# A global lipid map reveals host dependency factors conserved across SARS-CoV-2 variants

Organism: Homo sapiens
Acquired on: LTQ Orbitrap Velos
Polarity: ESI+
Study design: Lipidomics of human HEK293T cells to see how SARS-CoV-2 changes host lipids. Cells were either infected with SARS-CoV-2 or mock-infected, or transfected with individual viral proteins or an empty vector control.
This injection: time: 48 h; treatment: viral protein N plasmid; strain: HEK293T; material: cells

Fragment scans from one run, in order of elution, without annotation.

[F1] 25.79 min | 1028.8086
1028.808 100
764.565 26
996.827 23
995.879 21
969.776 20
998.880 16
968.896 12
1009.997 9
1010.905 9
960.721 9
946.744 8
845.796 8
746.533 7
442.311 7
982.716 6
504.321 6
854.824 5
476.379 5
997.722 4
532.589 4
912.625 4
999.933 3

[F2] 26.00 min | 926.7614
867.742 100
866.745 34
908.855 28
643.686 20
662.648 18
690.540 17
644.706 17
743.713 16
868.865 14
504.437 12
672.712 9
674.735 9
741.834 8
844.653 8
865.829 7
742.731 7
674.030 7
476.406 7
625.702 6
908.038 5
692.490 5
522.571 5

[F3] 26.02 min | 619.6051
281.192 100
363.407 97
601.796 36
263.289 29
377.461 29
307.380 27
155.092 26
303.279 24
391.474 21
141.072 19
137.129 18
600.540 18
293.366 18
219.229 17
309.385 17
253.244 16
135.154 16
177.126 15
151.115 15
279.307 14
149.143 12
163.168 12

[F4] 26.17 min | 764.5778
493.420 100
746.619 45
521.434 44
465.432 41
575.592 36
519.467 35
745.651 30
747.695 27
547.460 26
603.493 15
495.541 9
549.491 8
497.568 6
184.073 4
507.591 4

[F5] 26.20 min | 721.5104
184.074 100
469.198 17
595.339 17
185.078 13
343.056 10
598.220 6
324.043 6
547.881 5
625.424 5
462.703 5
222.202 5
466.212 5
612.132 5
148.836 5
459.130 5
313.373 5
417.996 5
580.210 5
414.907 5
382.236 5
575.021 5
122.031 5

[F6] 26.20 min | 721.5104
595.436 100
184.067 37
703.693 21
437.150 20
397.229 17
639.414 13
702.717 13
661.509 10
663.523 8
675.623 7
689.729 7
469.243 7
465.442 6
594.828 6
597.565 6
660.652 6
581.596 6
623.598 6
633.337 5
693.953 4

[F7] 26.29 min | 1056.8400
996.885 100
997.825 58
792.602 45
996.044 34
974.823 29
872.910 19
998.982 18
1039.081 18
988.804 13
504.461 12
1037.980 10
803.803 9
873.818 8
804.811 8
940.845 7
1010.958 7
774.593 6
938.747 5
522.332 4
886.969 4
551.419 4
916.016 4

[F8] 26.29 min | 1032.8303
1032.845 100
999.778 62
974.772 44
983.922 22
1015.670 15
1014.784 8
964.845 6
891.884 6
998.123 6
916.641 6
972.969 5
1016.525 5
1013.978 5
950.742 4
750.719 4
506.408 4
768.713 4
751.757 3
767.674 3
882.517 3
849.856 3
975.761 3

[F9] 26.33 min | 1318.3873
1301.140 100
1216.267 76
1258.400 76
709.687 47
1300.357 44
1230.492 40
798.583 40
687.129 36
653.987 26
800.828 24
686.456 23
1312.493 21
1219.288 16
1186.714 15
863.527 15
1036.307 15
1261.308 10

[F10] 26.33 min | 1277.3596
354.958 100
429.016 50
280.958 38
341.095 35
357.052 33
430.120 29
1260.077 21
431.179 21
503.028 20
504.192 20
505.176 19
267.064 17
326.991 16
341.933 16
324.867 15
1261.069 14
343.020 11
371.084 11
1242.911 10
1088.003 9
282.009 8
264.978 8

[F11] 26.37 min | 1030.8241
962.828 100
948.898 61
508.461 50
766.607 39
1012.857 38
470.407 28
972.726 28
970.718 25
442.508 17
984.741 15
706.783 14
504.473 13
1013.976 12
553.327 12
746.789 11
773.581 11
995.459 11
998.881 11
802.807 10
793.179 10
494.303 10
480.442 9

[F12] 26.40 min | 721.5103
184.074 100
185.078 11
437.209 10
397.278 8
249.807 5
312.894 5
285.126 5
685.597 5
395.120 5
406.368 5
543.773 5
113.057 4
213.986 4
380.987 4

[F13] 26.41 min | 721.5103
183.988 100
703.688 43
595.248 34
397.301 23
581.454 23
639.467 21
185.048 20
437.276 18
702.827 17
663.309 17
597.713 16
704.702 11
591.755 10
338.383 9
469.304 8
675.419 7
623.573 7
661.627 7
636.411 7
631.474 7
575.867 6
515.412 6

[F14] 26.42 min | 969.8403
184.074 100
324.056 4

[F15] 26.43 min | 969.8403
685.560 100
969.841 72
909.555 6
911.733 5
713.737 5

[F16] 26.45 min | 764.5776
746.601 100
745.577 55
493.494 32
521.521 20
623.466 15
747.672 12
663.488 11
519.530 10
549.566 9
491.461 8
705.689 6
495.215 6
507.484 6
577.642 6
467.179 5
703.589 5
551.684 5
706.468 5
184.007 5
704.633 4
579.639 4
696.312 4

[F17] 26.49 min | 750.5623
732.746 100
692.650 84
707.534 83
663.552 65
184.081 64
626.627 61
364.379 54
731.882 48
690.599 34
390.444 30
387.325 26
715.783 23
706.583 23
609.185 22
361.351 15
291.235 13
652.607 13
733.450 10
627.749 9
495.854 9
610.007 9
479.585 9

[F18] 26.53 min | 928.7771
910.789 100
690.719 41
672.685 25
644.603 20
478.469 19
868.789 18
643.533 18
496.545 16
718.687 14
911.785 14
745.736 13
671.544 12
645.580 12
627.674 8
909.857 8
646.658 8
841.545 8
450.506 7
524.582 7
870.808 6
898.846 6
846.814 6

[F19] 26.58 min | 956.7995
956.804 100
939.011 9
910.708 8
506.374 7
896.828 6
657.542 6
913.763 5
674.686 4
658.628 3
692.595 3
478.350 3
505.679 3
937.990 2
441.282 2
702.520 2
673.711 2
522.422 2
898.635 2
888.545 2
672.686 1
476.509 1
645.656 1

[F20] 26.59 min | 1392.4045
1375.313 100
1376.407 37
1304.237 36
1260.875 23
1362.285 22
870.025 20
1347.380 19
1303.440 18
1159.473 18
1295.405 17
1336.081 16
1334.627 15
1113.090 12
1345.506 12
910.530 12
1054.744 9
1135.491 7
1338.762 5

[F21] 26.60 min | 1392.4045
1374.210 100
1375.306 36
971.515 34
1087.817 30
1332.776 23
1382.411 23
812.523 20
1350.634 20
1304.478 19
1324.411 19
1292.213 19
1307.912 18
1054.285 18
1310.042 17
924.819 16
1307.103 9
789.439 9
853.608 6

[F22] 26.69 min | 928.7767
910.876 100
664.732 85
504.464 34
869.821 31
868.887 29
646.673 25
522.469 24
644.679 24
745.801 23
643.655 19
911.817 18
672.697 12
645.612 11
690.670 10
718.658 10
788.826 10
323.288 9
841.800 8
627.698 7
743.836 6
884.542 6
628.678 6

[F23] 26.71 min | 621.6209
309.305 100
281.317 89
381.393 79
225.159 61
353.437 60
169.211 58
263.306 58
155.165 43
141.163 41
603.420 39
197.173 30
347.378 30
297.330 29
239.135 28
183.227 21
127.148 15
313.330 12
280.345 12
295.343 12
551.677 10
252.737 9
137.090 8

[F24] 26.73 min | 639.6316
621.560 100
311.330 25
284.314 16
622.579 13
581.478 12
397.451 12
312.313 11
555.445 9
579.376 8
340.352 7
557.213 7
558.145 6
313.377 6
358.409 6
323.195 5
578.695 4
369.341 4
407.439 4
354.394 4
604.515 4
356.685 4

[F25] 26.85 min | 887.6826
887.686 100
856.821 3
854.804 1
857.833 1
702.744 1
871.854 1
855.832 1

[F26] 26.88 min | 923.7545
864.748 100
740.710 26
865.804 23
905.583 21
880.559 17
863.460 14
861.822 12
667.737 8
641.626 8
791.400 7
579.713 6
850.002 6
619.582 5
838.730 5
399.433 4

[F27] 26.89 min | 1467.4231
875.526 100
590.607 63
589.468 53
1213.027 52
1449.274 38
1087.915 33
901.438 33
877.608 32
862.718 32
902.576 29
1213.713 28
897.901 27
1407.315 25
874.597 22
1409.514 22
1405.716 21
931.441 20
1428.723 15
1185.762 13
788.378 12
617.520 11
1069.310 11

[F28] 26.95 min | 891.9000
341.354 100
605.601 73
338.307 15
268.301 6
891.903 4

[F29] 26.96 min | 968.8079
909.811 100
910.776 79
951.148 73
950.390 67
952.009 56
908.864 52
886.638 49
718.684 48
704.636 40
922.995 38
682.771 34
883.688 34
827.960 28
732.784 26
818.731 24
785.852 23
681.790 21
908.022 18
879.981 17
457.391 17
782.973 17
488.393 16

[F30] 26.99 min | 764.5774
746.642 100
623.674 50
745.625 37
663.509 27
705.010 25
706.745 25
747.549 18
497.685 17
705.847 14
682.088 13
721.759 12
728.937 12
493.571 11
640.839 10
729.761 9
507.581 7
434.394 7
521.617 7
479.565 7
184.138 6
354.029 6
339.333 6

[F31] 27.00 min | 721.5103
184.069 100
703.683 44
397.270 21
702.832 21
465.218 20
595.286 18
662.796 18
661.613 17
437.176 16
580.698 15
663.654 14
623.365 14
605.162 13
597.447 13
185.037 11
639.385 11
653.382 10
619.633 10
704.701 10
660.792 10
581.644 10
647.429 8

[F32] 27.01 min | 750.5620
732.804 100
663.422 85
692.593 75
390.443 75
707.674 65
387.409 59
364.350 58
626.679 49
665.664 35
690.730 32
668.572 31
441.464 24
184.112 24
652.766 23
612.921 23
731.906 21
610.940 20
498.466 17
621.736 17
361.347 17
620.038 16
494.458 15

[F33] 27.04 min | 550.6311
550.632 100
550.568 1
549.612 1
550.483 1

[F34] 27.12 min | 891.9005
341.355 100
605.602 72
338.307 14
268.301 7
891.902 4

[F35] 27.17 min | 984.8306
720.684 100
719.615 92
731.606 87
505.303 70
506.357 70
732.503 67
966.132 56
966.918 54
941.729 54
938.857 49
924.265 48
478.715 46
702.517 35
953.655 30
504.380 21
748.702 21
523.582 21
942.759 20
902.443 20
637.474 19

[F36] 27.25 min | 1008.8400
949.887 100
948.909 73
950.833 18
825.936 15
947.956 10
824.969 10
823.859 10
991.060 9
920.015 9
504.474 7
744.676 6
990.097 4

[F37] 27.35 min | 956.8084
657.681 100
774.034 92
939.071 71
815.875 52
897.037 52
658.569 52
718.534 47
692.578 35
478.336 30
728.698 30
746.623 27
897.807 27
938.044 25
625.569 23
940.443 23
913.747 23
700.553 23
496.283 22
685.545 22
674.767 21
926.585 21
699.809 21

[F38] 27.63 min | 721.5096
184.115 100
703.753 68
661.539 66
702.930 50
437.387 31
639.087 30
597.732 29
636.534 28
663.593 27
623.633 18
397.281 18
562.579 16
685.673 15
185.118 14
459.430 13
639.842 13
621.527 13
371.306 12
415.423 12
405.924 11
383.426 11
365.288 11

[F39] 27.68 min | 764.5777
746.756 100
745.725 32
508.525 26
507.570 17
748.658 12
314.381 11
663.494 10
747.744 10
257.306 9
623.624 9
704.618 9
679.916 8
313.386 8
535.358 6
536.677 6
706.670 6
635.184 5
239.229 5
705.624 5
721.528 5
694.861 4
493.548 4

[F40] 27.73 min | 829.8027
523.821 100
570.682 79
571.326 40
569.912 20
812.823 7

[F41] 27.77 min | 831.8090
571.620 100
572.602 98
570.573 31
524.524 26
525.508 19
523.541 11
814.798 8

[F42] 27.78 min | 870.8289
614.587 100
597.603 74
809.204 65
811.098 55
599.593 46
644.655 44
785.982 43
613.481 39
854.207 36
351.206 31
812.455 30
827.566 30
852.449 28
585.530 26
685.584 23
853.120 16
824.137 13
508.185 11
826.905 11
540.592 10
503.457 10
601.675 8

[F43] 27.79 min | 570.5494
225.219 100
299.296 28
328.378 24
496.596 21
135.076 20
149.130 14
123.096 11
121.098 10
207.196 10
172.218 7
151.134 7
163.191 6
125.076 6
253.313 5

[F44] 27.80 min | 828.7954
569.854 100
571.502 21
523.529 15
599.549 12
545.529 10
572.530 8
600.548 6
573.521 4

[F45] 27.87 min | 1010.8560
746.644 100
728.620 73
504.334 61
950.900 56
522.371 53
951.930 48
952.797 32
827.888 22
993.126 20
824.878 18
523.527 15
507.184 12
641.953 12
718.649 11
850.674 11
950.249 10
925.913 10
992.420 10
994.464 10
826.946 10
980.318 10
754.777 10

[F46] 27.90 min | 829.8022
571.637 100
570.683 55
524.574 22
523.588 15
573.573 9
572.555 8
813.911 5
574.606 4

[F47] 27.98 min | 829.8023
570.550 100
523.474 42
225.222 13
95.087 10
572.476 9
272.298 8
550.495 7
551.505 5
573.484 5
552.510 5
109.102 5
549.494 4
123.118 4

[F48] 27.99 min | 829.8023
570.567 100
523.475 24
572.501 10
569.710 7
573.496 6
571.470 5

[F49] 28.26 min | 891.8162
341.354 100
605.601 73
338.307 13
268.301 5

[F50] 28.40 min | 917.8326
917.841 100
618.566 71
617.573 48
604.539 40
900.838 38
603.557 22
590.576 12
632.698 9
631.700 6
635.608 4
634.595 4
857.665 4
589.578 3
341.370 3
646.742 3
882.960 3

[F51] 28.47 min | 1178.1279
1178.131 100
130.904 5
131.016 5
131.127 1
1160.123 1
840.832 1

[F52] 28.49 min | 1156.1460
605.719 100
606.392 41
338.377 10
1138.124 7

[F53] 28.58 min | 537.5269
281.279 100
225.227 43
297.277 37
239.111 33
155.149 29
263.261 28
141.129 22
299.359 18
127.131 17
169.212 16
519.477 11
309.380 11
520.295 9
282.261 8
151.098 8
253.266 7
179.231 7
99.076 6
279.970 6
504.186 5
183.214 5
478.902 5

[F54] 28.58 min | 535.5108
281.167 100
307.382 65
237.210 62
295.364 60
263.306 56
225.223 53
517.490 42
135.110 32
99.082 23
155.186 21
127.058 21
137.161 19
179.232 16
205.241 16
111.153 16
453.370 15
461.511 15
289.247 13
253.230 10
177.118 9
233.218 7
477.356 7

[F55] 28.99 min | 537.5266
281.272 100
263.307 44
155.077 40
169.153 34
225.207 31
141.120 28
99.071 21
123.165 17
113.086 15
282.150 9
280.185 8
257.222 8
519.683 5
197.192 4

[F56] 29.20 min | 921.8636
921.874 100
634.679 11
620.749 8
606.682 8
622.608 7
648.749 6
592.718 5
903.868 4
594.696 4
591.840 4
593.578 4
633.800 3
635.737 3
538.572 2
605.553 2
904.960 2
615.772 2
805.932 2
636.646 2
650.699 2
607.721 2
566.643 2

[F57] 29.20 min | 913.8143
628.603 100
629.605 87
630.607 44
627.627 36
656.613 32
631.600 30
600.544 26
657.633 25
601.574 19
606.603 13
655.610 11
607.622 11
599.591 10
602.567 8
608.643 6
605.643 6
609.607 5
634.673 5
603.654 4
578.647 4

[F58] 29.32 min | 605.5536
605.548 100
95.086 65
109.102 42
97.102 40
123.117 25
135.117 23
111.117 18
121.102 18
265.253 14
137.133 12
149.133 10
293.284 8
267.269 8
338.308 7
239.237 7
93.070 7
151.149 6
107.086 6
247.243 5
163.149 5
275.274 4
125.133 4

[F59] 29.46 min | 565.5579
309.245 100
297.287 57
281.245 56
169.211 44
253.228 43
183.162 37
141.076 34
127.145 29
225.194 29
113.062 27
197.132 23
239.234 21
325.362 18
263.304 13
285.227 10
267.293 8
151.187 8
165.130 8
123.159 7
125.124 5

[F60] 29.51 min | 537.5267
281.262 100
297.331 31
155.141 20
263.286 15
239.279 15
140.951 13
519.413 12
99.061 10
520.188 7
123.109 7
113.117 7
299.345 7
282.286 6
151.134 6
253.233 6
183.182 5
504.246 5
207.200 4

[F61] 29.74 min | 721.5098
184.038 100
702.671 53
661.381 44
703.706 40
663.464 39
639.257 34
364.344 32
437.126 27
597.624 24
397.329 24
636.374 23
581.576 22
653.473 22
595.322 20
662.355 19
415.278 18
623.522 17
674.985 16
407.298 16
647.503 15
524.665 14
601.393 13

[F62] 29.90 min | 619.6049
309.286 100
363.413 56
351.401 51
183.176 45
293.304 40
197.131 38
349.426 35
281.255 33
291.336 33
155.135 33
323.256 32
253.173 28
141.143 27
600.776 24
163.110 23
135.031 23
225.181 22
601.709 22
137.131 20
379.349 20
561.394 20
177.172 15

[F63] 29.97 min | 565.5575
309.206 100
281.282 59
297.209 55
291.302 40
253.171 40
169.067 29
183.132 24
547.705 24
141.121 22
155.111 19
197.111 18
239.184 16
127.120 14
483.231 14
299.315 11
325.350 11
123.088 11
257.252 11
263.290 7
504.683 6
137.180 6
267.327 5
